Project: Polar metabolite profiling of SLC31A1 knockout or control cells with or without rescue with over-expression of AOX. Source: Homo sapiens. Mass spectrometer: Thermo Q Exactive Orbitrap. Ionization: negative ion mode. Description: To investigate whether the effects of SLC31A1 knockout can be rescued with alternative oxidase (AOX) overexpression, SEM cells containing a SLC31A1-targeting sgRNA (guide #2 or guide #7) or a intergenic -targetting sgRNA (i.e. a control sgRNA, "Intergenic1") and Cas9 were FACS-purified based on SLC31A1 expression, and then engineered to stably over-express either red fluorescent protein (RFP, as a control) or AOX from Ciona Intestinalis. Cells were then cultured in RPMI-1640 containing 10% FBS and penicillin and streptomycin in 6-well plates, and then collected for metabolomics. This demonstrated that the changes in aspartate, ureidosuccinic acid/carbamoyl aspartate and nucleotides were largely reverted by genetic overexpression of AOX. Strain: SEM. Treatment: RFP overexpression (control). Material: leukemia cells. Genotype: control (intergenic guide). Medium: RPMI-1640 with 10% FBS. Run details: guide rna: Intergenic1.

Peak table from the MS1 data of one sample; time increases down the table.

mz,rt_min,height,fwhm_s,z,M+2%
338.959,5.23,8.1e5,4,-,-
184.023,5.25,1.3e6,18,-,-
270.042,5.25,1.2e6,14,-,-
235.977,5.25,1.1e6,6,-,-
416.947,5.25,7.5e5,4,-,-
246.023,5.30,1.2e6,5,-,-
217.021,5.30,1.1e6,9,-,-
230.009,5.30,9.9e5,5,-,-
152.985,5.33,8.3e5,6,-,-
175.982,5.33,7.5e5,6,-,-
306.844,5.33,6.0e5,4,-,-
594.978,5.33,5.5e5,7,-,-
257.945,5.35,1.4e6,10,-,-
307.128,5.35,6.7e5,9,-,-
150.002,5.35,1.4e6,34,-,-
179.996,5.35,1.2e6,15,-,-
292.965,5.35,1.1e6,13,-,-
201.002,5.35,9.3e5,12,-,-
255.233,5.35,8.4e5,27,-,-
302.015,5.35,8.0e5,4,-,-
260.970,5.35,7.0e5,7,-,-
246.986,5.35,5.7e5,6,-,-
396.022,5.37,1.0e6,9,-,-
395.927,5.37,9.4e5,7,-,-
200.984,5.38,9.7e5,9,-,-
167.988,5.38,7.5e5,7,-,-
335.017,5.38,6.0e5,15,-,-
149.998,5.40,7.7e5,6,-,-
258.027,5.42,1.0e6,6,-,-
395.914,5.42,9.3e5,24,-,-
274.000,5.43,5.4e5,7,-,-
138.988,5.45,1.4e6,18,-,-
261.062,5.45,8.4e5,10,-,-
230.995,5.45,6.8e5,9,-,-
202.014,5.45,5.9e5,6,-,-
189.992,5.48,1.0e6,19,-,-
173.006,5.48,6.4e5,9,-,-
235.978,5.48,5.8e5,9,-,-
222.982,5.50,1.0e6,17,-,-
257.938,5.50,9.0e5,9,-,-
